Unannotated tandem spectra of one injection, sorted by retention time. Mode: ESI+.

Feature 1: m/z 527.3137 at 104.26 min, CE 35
393.2481	100

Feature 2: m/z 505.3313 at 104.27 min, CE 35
149.0610	13
150.1685	5
217.2557	13
218.1835	9
255.2694	4
267.2226	4
268.2090	5
269.2223	39
270.1615	51
271.1619	11
272.2552	16
284.2601	4
324.2340	5
354.4121	5
370.9238	7
371.9565	11
388.4157	8
390.2719	5
406.4292	6
460.5426	5
470.3248	14
488.2298	100

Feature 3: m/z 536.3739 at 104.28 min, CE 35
229.1831	3
267.3181	2
269.0966	4
284.3019	3
311.7428	4
313.1198	7
341.2333	3
389.2481	3
393.0449	13
399.4216	3
405.3008	6
447.4376	3
464.2557	3
468.8625	6
477.5266	6
483.3552	3
487.1642	17
491.6902	6
504.9979	100
517.3602	6
518.4453	9
519.5163	9

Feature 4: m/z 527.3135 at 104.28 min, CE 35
393.2264	100

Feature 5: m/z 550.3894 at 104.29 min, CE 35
239.0999	4
269.1937	6
296.1796	5
297.1731	16
323.1063	5
326.8255	5
392.4752	6
393.2187	10
405.2817	11
410.9626	4
436.3928	4
454.4578	4
469.3347	4
487.3964	46
490.4925	4
504.5848	14
505.2736	100
515.3841	4
518.5033	8
520.3052	4
531.7261	5
532.6328	3

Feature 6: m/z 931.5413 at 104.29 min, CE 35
347.2491	2
491.4515	2
653.3788	100
681.3937	43
769.5897	2

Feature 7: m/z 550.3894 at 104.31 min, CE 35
217.2639	2
229.2041	8
269.0397	8
283.3118	3
298.3402	18
323.0797	7
325.3044	3
370.3300	3
370.9990	8
377.4536	2
387.4651	3
389.2726	5
393.1102	26
413.2020	4
469.3546	14
486.7158	4
487.3760	63
504.3755	14
505.1456	100
515.3994	3
531.6099	14
532.6147	9

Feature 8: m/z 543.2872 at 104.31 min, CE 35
409.1094	100
524.9138	2

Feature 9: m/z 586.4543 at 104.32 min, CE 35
309.3286	6
327.3643	6
351.2873	5
461.4346	8
462.3255	6
473.3674	6
475.5694	19
476.5200	14
487.4017	7
492.8554	5
493.5046	40
494.4077	34
501.4267	8
511.4020	20
512.5163	17
515.4328	7
529.4124	6
530.4608	6
549.4485	8
550.4728	6
567.4891	100
568.4725	72

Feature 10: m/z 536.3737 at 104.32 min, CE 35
239.0788	9
270.2715	9
281.3180	100
284.1585	7
299.3263	20
375.2930	10
377.3884	6
381.1459	11
385.2081	7
391.4196	16
403.3945	20
407.2137	8
449.1676	18
463.5601	12
474.0713	10
477.2574	21
479.3898	11
488.1290	8
491.3369	11
505.7575	49
509.1224	9
519.2707	43

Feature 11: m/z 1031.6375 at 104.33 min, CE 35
832.1091	38
883.5656	71
911.6958	67
945.5400	49
950.6992	100
959.1179	45
1012.6130	67
1013.5679	49

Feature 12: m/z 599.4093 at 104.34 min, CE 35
203.1474	6
207.1656	6
209.0877	6
221.1737	36
223.0779	7
233.1120	5
247.2368	7
273.1210	6
281.2816	8
299.2620	9
364.2489	6
365.4056	6
377.2545	12
387.2937	6
391.4000	10
419.3375	8
431.4266	8
441.2745	8
489.3845	7
507.3305	100
563.3743	17
581.3925	79

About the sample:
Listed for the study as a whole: Petroselinum crispum, blank sample
MS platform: LTQ-FT (Thermo Fisher Scientific)
Sample: organism: Petroselinum crispum; cultivar: Paramount; tissue: shoot; treatment: greenhouse grown, 34S labeled
Title: LC-MS analysis of parsley
Accession: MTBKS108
